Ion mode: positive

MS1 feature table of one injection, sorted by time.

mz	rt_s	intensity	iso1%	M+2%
102.091	353	2.6e1	-	-
110.976	353	2.4e1	-	-
187.922	354	2.4e1	-	-
135.929	354	2.4e1	-	-
114.956	355	4.1e1	-	-
297.081	355	3.6e1	-	-
133.930	355	3.2e1	-	-
140.990	355	9.3e1	-	-
617.253	355	3.4e1	-	-
102.505	355	2.5e1	-	-
573.266	356	4.2e1	-	-
147.932	357	8.2e1	-	-
142.989	357	4.3e1	-	-
339.106	357	2.3e1	-	-
186.971	358	8.6e1	-	-
459.120	358	1.0e2	27	-
489.134	358	7.2e1	-	-
231.970	358	5.8e1	-	-
233.967	358	2.6e1	-	-
458.115	359	3.7e1	-	-
543.067	359	2.4e1	-	-
158.000	359	2.3e1	-	-
343.112	359	3.4e1	-	-
185.980	359	2.8e1	-	-
133.974	360	4.3e1	-	-
297.075	360	4.2e1	-	-
124.957	361	2.6e1	-	-
177.049	361	5.0e1	-	-
125.962	362	6.6e1	-	-
140.991	363	1.0e2	-	-
100.960	363	3.2e1	-	-
139.986	364	6.8e1	-	-
108.906	364	2.6e1	-	-
145.953	365	1.0e2	-	-
543.192	365	3.2e1	-	-
124.960	365	3.0e1	-	-
149.022	366	4.6e1	-	-
156.987	366	3.8e1	-	-
108.961	369	2.8e1	-	-
182.960	369	7.2e1	18	-
281.049	369	2.5e1	-	-
366.118	370	2.9e1	-	-
133.973	370	6.3e1	-	-
135.969	370	2.6e1	-	-
147.930	371	9.0e1	-	-
114.957	372	4.8e1	-	-
133.930	372	3.7e1	-	-
100.955	373	3.4e1	-	-
153.958	374	2.7e1	-	-
128.950	375	4.3e1	-	-
141.983	375	3.2e1	-	-
543.205	375	2.9e1	-	-
140.994	376	7.7e1	-	-
116.967	376	2.9e1	-	-
677.276	378	3.2e1	-	-
397.035	379	1.0e2	-	-
130.965	380	4.1e1	-	-
298.852	381	2.5e1	-	-
174.956	383	3.1e1	-	-
679.285	383	2.6e1	-	-
154.965	384	8.2e1	-	-
141.983	385	2.8e1	-	-
603.139	385	2.6e1	39	-
186.976	385	8.2e1	-	-
154.963	385	6.1e1	-	-
601.131	385	4.4e1	-	-
111.519	385	2.5e1	-	-
178.989	386	6.0e1	-	-
149.024	386	3.3e1	-	-
142.989	387	3.9e1	-	-
112.956	387	3.2e1	-	-
108.963	387	3.3e1	-	-
114.959	389	4.7e1	-	-
119.961	389	2.9e1	-	-
102.506	389	2.7e1	-	-
142.991	390	3.1e1	-	-
147.932	390	9.3e1	-	-
140.992	391	8.8e1	-	-
297.078	391	2.9e1	-	-
126.967	391	2.7e1	-	-
153.959	391	2.4e1	-	-
124.957	392	2.5e1	-	-
102.127	392	2.3e1	-	-
102.091	393	2.7e1	-	-
182.959	393	5.1e1	-	-
108.514	393	3.0e1	-	-
114.075	395	2.7e1	-	-
297.084	395	2.8e1	-	-
177.050	397	4.8e1	-	-
357.126	398	9.4e1	-	-
135.969	398	2.5e1	-	-
495.209	398	4.7e1	-	-
130.968	398	2.4e1	-	-
647.267	400	6.3e1	51	-
536.188	400	3.7e1	-	-
537.193	400	2.9e1	-	-
519.191	400	2.4e1	42	-
157.998	400	2.4e1	-	-
153.961	400	2.7e1	-	-
206.064	401	2.7e1	-	-
153.957	401	2.6e1	-	-
187.922	401	3.1e1	26	-
281.047	401	2.9e1	-	-
111.519	402	3.4e1	-	-
114.960	402	3.8e1	-	-
124.959	402	2.8e1	-	-
174.959	405	3.0e1	-	-
135.968	405	2.5e1	-	-
141.983	405	3.8e1	-	-
649.278	405	2.9e1	-	-
130.964	405	2.6e1	-	-
141.955	407	6.6e1	-	-
139.986	408	7.2e1	-	-
182.963	408	5.6e1	-	-
100.958	408	3.7e1	-	-
158.960	408	1.1e2	-	-
186.975	409	1.0e2	-	-
111.519	409	5.0e1	-	-
113.014	409	2.3e1	-	-
602.305	410	4.1e1	-	-
209.112	411	4.4e1	-	-
602.299	411	3.5e1	-	-
133.931	411	3.5e1	-	-
142.992	411	3.3e1	-	-
267.889	411	2.4e1	-	-
100.954	412	2.8e1	-	-
174.955	412	2.7e1	-	-
114.959	412	4.1e1	-	-
313.893	412	2.4e1	-	-
416.236	414	2.4e1	-	-
119.959	414	3.3e1	-	-
135.970	414	2.7e1	-	-
108.962	415	3.0e1	-	-
126.965	416	2.8e1	-	-
187.920	416	2.5e1	-	-
297.077	416	3.7e1	-	-
147.932	417	9.3e1	-	-
128.952	417	3.1e1	-	-
111.516	417	2.5e1	-	-
141.956	419	6.4e1	-	-
130.966	422	3.1e1	-	-
111.518	422	4.8e1	-	-
102.504	423	2.8e1	-	-
114.958	425	4.6e1	-	-
297.079	425	3.3e1	-	-
156.987	425	2.7e1	-	-
186.973	426	7.3e1	-	-
187.919	426	4.0e1	-	-
127.964	426	3.1e1	-	-
135.927	426	2.4e1	-	-
140.989	426	9.4e1	-	-
141.984	426	3.0e1	-	-
186.976	428	7.6e1	-	-
119.959	430	3.7e1	-	-
139.985	430	6.4e1	-	-
142.987	431	5.1e1	-	-
581.212	431	3.3e1	40	-
114.957	431	3.2e1	-	-
178.988	431	6.2e1	-	-
140.993	432	7.9e1	-	-
187.924	432	2.6e1	-	-
126.965	432	2.7e1	-	-
209.114	433	4.7e1	-	-
135.080	433	3.7e1	-	-
116.968	433	2.8e1	-	-
174.957	433	2.8e1	-	-
156.984	434	3.1e1	-	-
124.960	434	2.7e1	-	-
135.971	434	2.7e1	-	-
133.975	435	5.1e1	-	-
142.990	435	3.3e1	-	-
182.960	436	6.3e1	-	-
100.960	436	3.6e1	-	-
383.144	437	3.1e1	-	-
400.145	437	5.3e1	-	-
126.968	437	2.9e1	-	-
137.963	438	7.8e1	-	-
139.986	438	7.6e1	-	-
323.121	438	5.2e1	-	-
313.895	438	2.3e1	-	-
133.972	438	4.9e1	-	-
135.967	438	2.5e1	-	-
128.951	439	3.3e1	-	-
322.984	439	2.8e1	-	-
226.176	439	5.2e1	-	-
187.921	439	2.7e1	-	-
435.109	440	3.0e1	-	-
100.955	441	3.5e1	-	-
182.958	442	6.2e1	-	-
187.924	442	3.1e1	-	-
135.922	442	2.5e1	-	-
142.991	442	3.5e1	-	-
297.075	443	3.5e1	26	-
174.955	444	2.3e1	-	-
177.052	445	5.8e1	-	-
108.960	445	2.8e1	-	-
102.129	445	2.4e1	-	-
116.967	446	2.3e1	-	-
141.984	446	3.4e1	-	-
153.958	447	3.1e1	-	-
182.958	448	5.6e1	-	-
186.975	448	8.8e1	-	-
100.960	448	2.9e1	-	-
102.091	448	2.4e1	-	-
119.956	449	2.3e1	-	-
286.954	450	5.3e1	-	-
284.957	451	5.3e1	-	-
390.976	451	2.4e1	-	-
187.926	452	2.7e1	-	-
135.968	453	2.5e1	-	-
142.987	453	5.0e1	-	-
141.984	454	2.8e1	-	-
126.965	455	2.9e1	-	-
227.121	456	7.1e1	8	-
135.970	457	2.8e1	-	-
174.955	457	2.3e1	-	-
114.959	457	4.1e1	-	-
176.951	457	2.4e1	-	-
101.068	457	2.4e1	-	-
112.518	457	2.3e1	-	-
133.930	458	3.4e1	-	-
113.963	458	7.0e1	-	-
149.988	458	2.3e1	-	-
297.076	459	3.8e1	-	-
141.981	459	3.7e1	-	-
114.957	460	4.3e1	-	-
124.960	460	2.7e1	-	-
111.517	460	5.0e1	-	-
313.194	460	3.2e1	-	-
156.989	460	3.2e1	-	-
108.965	460	2.6e1	-	-
106.906	460	2.5e1	-	-
153.962	461	2.4e1	-	-
186.973	461	8.3e1	-	-
291.209	461	2.9e1	-	-
130.966	462	3.9e1	-	-
153.956	462	2.4e1	-	-
141.963	462	8.5e1	-	-
142.988	462	4.3e1	-	-
128.950	463	2.6e1	-	-
108.963	463	2.5e1	-	-
186.978	463	8.7e1	-	-
140.993	464	8.2e1	-	-
156.987	464	2.8e1	-	-
223.982	464	2.4e1	-	-
149.931	467	9.2e1	-	-
182.963	467	5.7e1	-	-
102.089	467	2.7e1	-	-
130.966	468	2.9e1	-	-
243.883	468	2.3e1	-	-
141.982	470	3.4e1	-	-
112.516	470	2.4e1	-	-
187.923	470	2.8e1	-	-
108.959	470	2.5e1	-	-
140.951	471	1.0e2	-	-
147.933	471	9.6e1	-	-
243.876	471	2.8e1	-	-
142.990	472	3.3e1	-	-
174.953	472	2.8e1	-	-
186.974	474	7.6e1	-	-
135.968	474	2.8e1	-	-
141.978	474	3.9e1	-	-
116.961	475	2.5e1	-	-
112.959	477	2.4e1	-	-
186.978	478	7.0e1	-	-
153.957	478	2.5e1	-	-
521.109	480	8.6e1	-	-
101.070	480	3.1e1	-	-
335.057	480	2.5e1	-	-
153.962	480	2.5e1	-	-
102.092	480	2.5e1	-	-
408.985	481	6.2e1	-	-
149.021	481	4.5e1	-	-
523.107	481	3.3e1	-	-
140.950	483	1.0e2	-	-
133.929	483	3.5e1	-	-
100.956	483	3.2e1	-	-
108.908	483	2.6e1	-	-
113.014	483	2.3e1	-	-
108.514	485	3.0e1	-	-
182.957	485	5.8e1	-	-
186.974	486	7.1e1	-	-
141.956	486	6.0e1	-	-
113.965	486	4.8e1	-	-
176.955	487	2.6e1	-	-
124.961	487	2.3e1	-	-
443.264	489	2.6e1	-	-
158.960	489	8.0e1	-	-
153.959	489	2.5e1	-	-
114.958	490	3.8e1	-	-
174.956	490	2.6e1	-	-
481.216	491	5.8e1	-	-
243.882	491	3.9e1	-	-
108.961	491	2.8e1	-	-
228.191	492	5.3e1	-	-
118.960	492	2.4e1	-	-
142.988	492	4.3e1	-	-
443.268	492	3.8e1	-	-
100.961	492	3.5e1	-	-
116.968	492	3.0e1	-	-
124.958	492	2.4e1	-	-
174.953	492	2.3e1	-	-
156.986	493	2.5e1	-	-
133.930	494	3.5e1	-	-
102.127	494	2.5e1	-	-
126.965	494	2.5e1	-	-
125.964	494	6.2e1	-	-
481.227	494	5.1e1	-	-
113.963	495	5.2e1	-	-
140.990	495	8.8e1	-	-
140.994	496	6.9e1	-	-
178.985	496	4.2e1	-	-
481.232	497	4.7e1	-	-
186.979	497	7.3e1	-	-
181.119	497	5.4e1	-	-
158.151	498	2.6e1	-	-
236.089	498	2.5e1	-	-
119.958	499	2.8e1	-	-
135.925	499	2.3e1	-	-
297.078	499	2.7e1	-	-
111.518	501	3.6e1	-	-
151.096	501	2.8e1	-	-
281.168	502	8.2e1	-	-
141.956	502	5.2e1	-	-
243.881	502	3.3e1	-	-
116.964	502	2.6e1	-	-
297.073	504	2.9e1	-	-
156.989	504	2.3e1	-	-
108.963	504	2.4e1	-	-
174.959	505	2.8e1	-	-
135.923	505	2.4e1	-	-
178.987	506	4.3e1	-	-
699.310	506	2.5e1	-	-
151.096	507	2.5e1	-	-
157.998	507	2.3e1	-	-
177.052	508	6.1e1	-	-
126.964	508	2.5e1	-	-
186.978	509	7.3e1	-	-
181.925	509	2.5e1	-	-
114.959	510	4.0e1	-	-
297.075	510	3.2e1	-	-
135.927	510	2.5e1	-	-
133.930	511	3.5e1	-	-
119.956	511	2.6e1	-	-
142.989	512	3.8e1	-	-
141.981	512	3.8e1	-	-
174.952	512	2.4e1	-	-
139.988	513	6.1e1	-	-
108.960	513	2.7e1	-	-
147.932	513	1.1e2	-	-
100.955	513	3.2e1	-	-
142.986	514	3.7e1	-	-
106.905	514	2.6e1	-	-
128.952	514	2.3e1	-	-
220.167	514	9.3e1	24	-
133.974	514	5.6e1	-	-
156.990	515	2.6e1	-	-
116.958	516	2.6e1	-	-
135.925	517	3.1e1	-	-
119.957	517	3.0e1	-	-
126.963	517	2.5e1	-	-
220.165	517	9.2e1	-	-
236.161	518	2.6e1	-	-
112.517	518	2.3e1	-	-
158.005	518	2.3e1	-	-
153.959	518	2.5e1	-	-
243.883	519	3.5e1	-	-
174.956	519	3.2e1	-	-
154.965	520	7.8e1	-	-
125.964	520	5.8e1	-	-
156.987	520	2.7e1	-	-
186.974	521	6.9e1	-	-
116.961	521	3.3e1	-	-
135.928	521	2.9e1	-	-
187.923	522	3.2e1	-	-
111.519	523	4.7e1	-	-
112.515	523	3.4e1	-	-
113.013	523	2.6e1	-	-
153.955	523	2.3e1	-	-
178.989	524	5.5e1	-	-
142.985	524	4.8e1	-	-
101.070	524	3.9e1	-	-
156.989	524	2.9e1	-	-
245.877	524	2.5e1	-	-
100.960	525	3.9e1	-	-
133.930	526	3.8e1	-	-
243.882	527	4.8e1	-	-
149.022	527	4.3e1	-	-
108.906	527	2.8e1	-	-
184.923	529	2.9e1	-	-
119.959	529	2.6e1	-	-
288.285	529	7.3e1	-	-
106.906	529	3.0e1	-	-
135.969	529	2.8e1	-	-
126.964	530	3.1e1	-	-
187.926	530	3.6e1	-	-
124.961	530	2.5e1	-	-
125.963	533	4.7e1	-	-
101.068	533	3.2e1	-	-
297.076	535	2.5e1	-	-
